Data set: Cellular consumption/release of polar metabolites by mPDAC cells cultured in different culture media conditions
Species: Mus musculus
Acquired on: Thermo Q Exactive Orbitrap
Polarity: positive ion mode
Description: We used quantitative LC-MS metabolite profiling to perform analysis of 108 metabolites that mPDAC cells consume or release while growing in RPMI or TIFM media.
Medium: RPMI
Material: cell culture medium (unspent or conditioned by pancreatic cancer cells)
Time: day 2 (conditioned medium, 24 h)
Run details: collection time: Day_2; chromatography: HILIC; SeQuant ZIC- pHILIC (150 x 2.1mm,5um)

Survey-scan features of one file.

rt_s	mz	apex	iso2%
418	199.108	2.5e5	-
418	74.024	1.3e5	-
418	246.124	1.2e5	-
418	383.218	1.1e5	-
418	206.095	1.1e5	-
418	118.065	9.7e4	-
418	356.372	9.5e4	-
418	199.170	8.2e4	-
418	109.124	7.8e4	-
418	367.236	7.1e4	-
418	213.143	6.3e4	-
420	239.107	2.3e5	-
420	279.102	1.2e5	-
420	500.891	7.1e4	-
420	209.154	5.5e4	-
420	121.251	4.8e4	-
421	638.219	1.2e5	-
421	138.055	1.1e5	-
421	150.045	1.1e5	-
421	310.238	1.0e5	-
421	161.097	1.0e5	-
421	264.160	9.3e4	-
421	361.214	9.3e4	-
421	100.076	6.9e4	-
421	208.134	6.2e4	-
421	188.487	6.1e4	-
422	206.114	2.1e5	-
422	246.171	5.8e4	-
422	89.079	5.8e4	-
422	335.094	5.3e4	-
423	177.124	5.6e4	-
423	243.171	4.9e4	-
423	211.170	4.6e4	-
423	287.220	4.5e4	-
424	118.123	3.1e5	-
424	90.092	1.7e5	-
424	212.170	6.6e4	-
424	201.113	5.7e4	-
424	192.139	5.7e4	-
424	159.495	5.2e4	-
424	132.117	4.5e4	-
426	113.108	1.2e5	-
426	227.140	6.3e4	-
426	280.178	5.5e4	-
427	212.106	1.5e5	-
427	132.066	8.8e4	-
427	174.149	7.1e4	-
427	171.121	6.8e4	-
427	200.129	6.1e4	-
427	190.050	5.6e4	-
427	131.047	5.2e4	-
427	114.092	4.6e4	-
427	293.223	4.4e4	-
428	147.077	3.2e5	-
428	155.155	1.9e5	-
428	212.113	6.6e4	-
428	169.098	5.8e4	-
428	343.190	4.8e4	-
429	205.084	4.6e5	-
429	303.057	1.6e5	-
429	195.996	9.8e4	-
429	230.125	7.7e4	-
429	158.097	6.3e4	-
429	250.051	4.6e4	-
430	174.014	1.8e5	-
430	84.045	1.3e5	-
430	215.041	9.2e4	-
430	188.129	8.2e4	-
430	227.066	6.9e4	-
430	216.067	6.7e4	-
430	193.095	6.1e4	-
430	97.076	4.3e4	-
432	261.122	4.5e5	-
432	166.054	2.1e5	-
432	102.128	1.6e5	-
432	159.557	9.6e4	-
432	424.062	9.2e4	-
432	745.219	8.6e4	-
432	253.123	6.7e4	-
432	340.349	5.3e4	-
432	233.114	5.2e4	-
433	244.119	4.0e5	-
433	264.110	2.8e5	-
433	222.113	1.0e5	-
433	183.161	1.0e5	-
433	152.094	8.5e4	-
433	184.108	7.8e4	-
433	616.177	7.8e4	-
433	194.103	7.0e4	-
433	334.191	5.9e4	-
433	179.031	5.3e4	-
433	491.228	5.2e4	-
433	106.075	4.5e4	-
434	244.093	5.7e5	-
434	176.094	5.1e5	-
434	216.123	3.8e5	-
434	302.121	2.5e5	-
434	193.059	2.3e5	-
434	145.097	1.8e5	-
434	190.083	1.1e5	-
434	112.051	9.9e4	-
434	104.067	9.8e4	-
434	134.064	7.5e4	-
434	662.509	6.6e4	-
434	156.139	6.2e4	-
434	865.310	5.9e4	-
434	388.343	5.2e4	-
434	223.665	5.0e4	-
434	198.076	4.9e4	-
435	136.043	2.5e5	-
435	152.032	2.1e5	-
435	325.039	1.5e5	-
435	451.954	1.1e5	-
435	174.097	1.0e5	-
435	70.034	8.5e4	-
435	142.117	7.1e4	-
435	308.074	6.9e4	-
435	323.161	5.9e4	-
435	188.092	5.9e4	-
436	234.134	1.7e5	-
436	264.167	1.6e5	-
436	349.140	1.5e5	-
436	280.127	1.5e5	-
436	302.148	1.1e5	-
436	142.087	7.3e4	-
436	373.976	6.9e4	-
436	467.385	5.8e4	-
436	171.138	5.6e4	-
438	116.072	1.7e5	-
438	269.071	1.2e5	-
438	151.097	8.3e4	-
438	275.104	7.8e4	-
438	229.155	7.7e4	-
438	202.108	5.9e4	-
438	147.081	5.8e4	-
438	294.207	5.4e4	-
438	246.170	4.4e4	-
439	229.123	2.8e5	-
439	317.208	8.8e4	-
439	236.073	6.3e4	-
439	114.092	5.8e4	-
439	452.395	5.5e4	-
440	296.157	4.6e5	-
440	164.094	4.2e5	-
440	146.083	1.3e5	-
440	267.167	9.7e4	-
440	200.103	8.3e4	-
440	186.161	6.7e4	-
440	141.066	6.3e4	-
440	468.304	6.2e4	-
440	90.055	6.0e4	-
440	193.111	4.9e4	-
440	247.167	4.7e4	-
440	360.181	4.3e4	-
441	129.076	4.1e5	-
441	242.114	1.4e5	-
441	161.066	1.3e5	-
441	167.101	1.1e5	-
441	191.093	9.3e4	-
441	166.094	8.2e4	-
441	136.062	5.3e4	-
442	211.069	2.6e5	-
442	289.161	7.1e4	-
442	167.013	6.6e4	-
442	147.081	5.5e4	-
442	179.126	4.6e4	-
443	189.087	5.4e5	-
443	268.150	1.0e5	-
443	165.090	7.2e4	-
443	74.060	4.7e4	-
445	218.093	3.5e5	-
445	138.095	2.2e5	-
445	209.114	1.9e5	-
445	326.124	1.2e5	-
445	302.276	1.1e5	-
445	223.150	9.5e4	-
445	225.099	6.3e4	-
446	167.113	1.3e5	-
446	226.083	9.3e4	-
446	104.068	8.4e4	-
446	405.200	5.8e4	-
446	172.061	5.7e4	-
446	175.108	5.6e4	-
446	174.113	5.4e4	-
446	210.077	5.2e4	-
446	234.088	4.7e4	-
447	128.954	3.6e5	-
447	152.102	2.5e5	-
447	161.074	2.4e5	-
447	301.172	1.1e5	-
447	205.119	9.6e4	-
447	134.091	7.9e4	-
447	144.066	7.0e4	-
447	258.109	6.9e4	-
447	220.082	6.7e4	-
447	424.088	5.6e4	-
447	184.145	4.9e4	-
447	226.141	4.4e4	-
448	180.077	7.2e4	-
448	140.048	5.4e4	-
